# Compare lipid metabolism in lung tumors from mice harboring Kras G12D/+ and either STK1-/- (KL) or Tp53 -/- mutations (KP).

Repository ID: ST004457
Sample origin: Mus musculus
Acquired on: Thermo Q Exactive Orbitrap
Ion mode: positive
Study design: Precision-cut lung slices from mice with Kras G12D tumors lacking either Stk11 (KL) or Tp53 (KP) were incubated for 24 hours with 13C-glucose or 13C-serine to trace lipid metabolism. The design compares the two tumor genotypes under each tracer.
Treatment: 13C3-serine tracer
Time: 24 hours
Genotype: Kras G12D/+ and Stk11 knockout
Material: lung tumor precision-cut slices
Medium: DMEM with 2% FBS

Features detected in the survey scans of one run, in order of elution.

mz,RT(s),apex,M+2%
1446.053,681,6.6e5,-
1664.112,681,6.4e5,-
1726.113,681,6.3e5,-
1687.107,681,5.8e5,-
1614.093,681,5.7e5,-
906.830,681,5.4e5,-
1484.067,682,4.8e6,-
1529.079,682,3.7e6,40
1505.078,682,3.5e6,45
797.530,682,2.3e6,-
553.389,682,8.5e5,-
1550.085,682,6.3e5,-
1567.077,682,5.5e5,-
821.530,682,1.2e6,-
1611.083,682,8.0e5,65
777.524,682,7.7e5,-
839.801,682,5.6e5,-
1651.090,682,4.8e5,-
813.573,683,3.8e6,-
838.595,683,1.7e6,-
737.494,683,1.7e6,-
782.570,683,9.2e5,-
789.575,683,7.7e5,-
901.785,683,6.0e5,-
1526.077,683,5.7e5,-
861.535,683,4.9e5,-
796.548,683,3.2e6,-
790.548,683,3.1e6,-
826.594,683,1.1e6,-
774.711,683,9.0e5,-
987.522,683,7.8e5,-
735.571,683,7.0e5,-
896.600,683,6.8e5,-
1587.083,683,6.3e5,89
694.479,683,5.9e5,-
935.560,683,5.3e5,-
736.585,684,1.3e6,-
982.567,684,1.2e6,32
936.836,684,6.5e5,-
517.446,684,6.0e5,-
923.637,684,5.8e5,-
843.815,684,4.7e5,-
814.594,684,3.3e6,-
715.575,684,2.1e6,-
768.492,684,5.3e5,-
828.764,685,1.0e6,-
739.544,685,7.7e5,-
859.529,685,7.0e5,-
768.494,685,5.2e5,-
1534.083,686,2.5e6,-
861.809,686,7.6e5,-
1394.057,686,5.9e5,-
595.559,686,5.7e5,-
785.605,686,4.3e6,13
591.534,686,3.3e6,-
768.579,686,2.3e6,12
833.782,686,1.7e6,89
766.594,686,1.4e6,-
772.547,686,1.2e6,-
837.794,686,1.0e6,-
763.547,686,8.7e5,-
534.488,686,7.9e5,-
540.534,686,6.8e5,-
563.539,686,6.1e5,-
842.589,687,4.3e6,20
564.429,687,3.9e6,-
784.584,687,2.3e6,-
745.585,687,1.9e6,-
825.563,687,1.8e6,-
738.542,687,1.6e6,-
826.535,687,1.5e6,-
740.519,687,1.5e6,-
829.768,687,1.4e6,106
834.525,687,1.4e6,-
1255.788,687,1.3e6,43
827.762,687,1.2e6,-
933.848,687,7.5e5,-
868.606,687,6.9e5,-
887.825,687,6.8e5,-
686.555,687,5.3e5,-
931.842,687,1.9e6,-
1448.068,687,1.6e6,-
1261.813,687,6.7e5,-
825.581,687,6.5e5,-
790.574,687,6.5e5,-
811.530,687,5.1e5,-
752.726,687,4.8e5,-
1585.102,688,8.6e5,-
1510.084,688,3.1e6,-
646.581,688,2.9e6,-
858.524,688,1.1e6,-
1453.099,688,7.9e5,-
829.678,688,6.1e5,-
777.564,688,6.1e5,-
540.498,688,5.2e5,-
547.402,688,4.7e5,-
802.535,689,2.6e6,-
835.621,689,2.1e6,-
1474.083,689,1.9e6,-
688.528,689,1.6e6,-
